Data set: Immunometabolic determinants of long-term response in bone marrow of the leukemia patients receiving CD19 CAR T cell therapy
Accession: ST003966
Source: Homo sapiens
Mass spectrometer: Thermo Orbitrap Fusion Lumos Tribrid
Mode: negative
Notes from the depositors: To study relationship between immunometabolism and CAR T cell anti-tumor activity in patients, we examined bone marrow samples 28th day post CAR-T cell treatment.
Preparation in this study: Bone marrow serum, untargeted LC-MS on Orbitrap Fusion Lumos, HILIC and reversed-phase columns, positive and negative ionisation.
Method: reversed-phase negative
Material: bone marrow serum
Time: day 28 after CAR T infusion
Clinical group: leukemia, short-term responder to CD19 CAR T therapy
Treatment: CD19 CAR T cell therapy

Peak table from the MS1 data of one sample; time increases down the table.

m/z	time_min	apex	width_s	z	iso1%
583.0020	11.39	4.5e5	11	-	-
528.9934	11.39	4.5e5	5	-	-
441.0368	11.39	4.3e5	43	-	-
233.0041	11.39	4.2e5	20	-	-
529.0308	11.40	1.3e6	136	-	-
273.0165	11.40	1.2e6	32	-	-
411.3485	11.40	1.1e6	5	-	-
561.0372	11.40	1.1e6	54	-	-
411.0085	11.40	1.1e6	133	-	-
443.0152	11.40	1.0e6	132	-	-
499.0210	11.40	9.0e5	129	-	-
344.9977	11.40	8.9e5	111	-	-
333.0171	11.40	8.7e5	55	-	-
523.0223	11.40	8.6e5	25	-	-
335.0137	11.40	8.4e5	44	-	-
531.0276	11.40	7.5e5	47	-	-
461.0248	11.40	7.5e5	32	-	-
593.0442	11.40	7.2e5	25	-	-
223.0198	11.40	7.1e5	32	-	-
289.0101	11.40	7.0e5	45	-	-
431.0331	11.40	6.8e5	52	-	-
347.0138	11.40	6.7e5	32	-	-
359.0135	11.40	6.5e5	30	-	-
377.0228	11.40	6.4e5	50	-	-
362.9891	11.40	6.2e5	69	-	-
202.9936	11.40	6.2e5	112	-	-
310.9946	11.40	5.9e5	112	-	-
525.0559	11.40	5.6e5	24	-	-
409.0301	11.40	5.5e5	55	-	-
443.0338	11.40	5.2e5	39	-	-
591.0099	11.40	5.1e5	4	-	-
449.0434	11.40	5.1e5	53	-	-
559.4730	11.40	5.1e5	24	-	-
255.0261	11.40	5.1e5	54	-	-
231.0055	11.40	4.7e5	19	-	-
516.9936	11.40	4.4e5	4	-	-
319.0193	11.40	4.2e5	19	-	-
212.9978	11.40	4.2e5	48	-	-
201.0769	11.40	4.0e5	6	-	-
419.0329	11.41	1.2e6	61	-	-
481.0302	11.41	9.0e5	48	-	-
459.0276	11.41	8.2e5	56	-	-
441.0186	11.41	8.1e5	29	-	-
513.0367	11.41	7.1e5	47	-	-
278.9876	11.41	6.6e5	112	-	-
499.0406	11.41	6.3e5	46	-	-
571.0412	11.41	5.9e5	36	-	-
551.0158	11.41	5.0e5	24	-	-
615.0085	11.41	5.0e5	7	-	-
391.0204	11.41	4.8e5	59	-	-
495.0461	11.41	4.0e5	19	-	-
445.0117	11.42	1.2e6	133	-	-
459.0094	11.42	1.0e6	38	-	-
439.3798	11.42	1.0e6	4	-	-
519.4055	11.42	1.0e6	7	-	-
313.0098	11.42	8.5e5	75	-	-
473.0250	11.42	7.4e5	46	-	-
457.0311	11.42	7.3e5	28	-	-
541.0310	11.42	7.3e5	47	-	-
427.0405	11.42	7.1e5	15	-	-
515.0517	11.42	6.5e5	61	-	-
563.0341	11.42	5.9e5	51	-	-
637.0337	11.42	5.4e5	4	-	-
575.0537	11.42	5.2e5	5	-	-
613.0129	11.42	5.0e5	17	-	-
581.0448	11.42	4.8e5	26	-	-
538.9967	11.42	4.6e5	17	-	-
400.1480	11.43	9.9e5	4	-	-
435.0274	11.43	9.4e5	118	-	-
128.9285	11.43	8.6e5	12	-	-
136.8917	11.43	8.3e5	8	-	-
299.0139	11.43	6.6e5	29	-	-
345.1556	11.43	5.8e5	2	-	-
641.0459	11.43	5.4e5	15	-	-
301.1295	11.43	5.4e5	2	-	-
537.0384	11.43	5.2e5	29	-	-
309.1016	11.44	1.1e6	7	-	-
359.2076	11.44	9.5e5	7	-	-
646.4280	11.44	8.0e5	3	-	-
465.3587	11.44	7.0e5	3	-	-
343.1400	11.44	5.9e5	7	-	-
591.0484	11.44	5.8e5	21	-	-
271.2278	11.44	4.9e5	2	-	-
521.4208	11.44	4.8e5	5	-	-
565.4475	11.44	4.1e5	6	-	-
231.9317	11.45	8.0e5	9	-	-
423.3484	11.45	7.5e5	9	-	-
499.2928	11.45	7.1e5	22	-	-
273.0979	11.45	7.0e5	8	-	-
331.0206	11.45	6.9e5	46	-	-
102.9320	11.45	6.2e5	12	-	-
609.0183	11.45	4.6e5	4	-	-
571.0223	11.45	4.5e5	18	-	-
477.0179	11.46	1.1e6	131	-	-
427.0209	11.46	9.1e5	43	-	-
477.0375	11.46	8.7e5	27	-	-
326.9887	11.46	8.2e5	230	-	-
605.0267	11.46	7.8e5	12	-	-
539.0347	11.46	7.3e5	28	-	-
509.0440	11.46	7.3e5	18	-	-
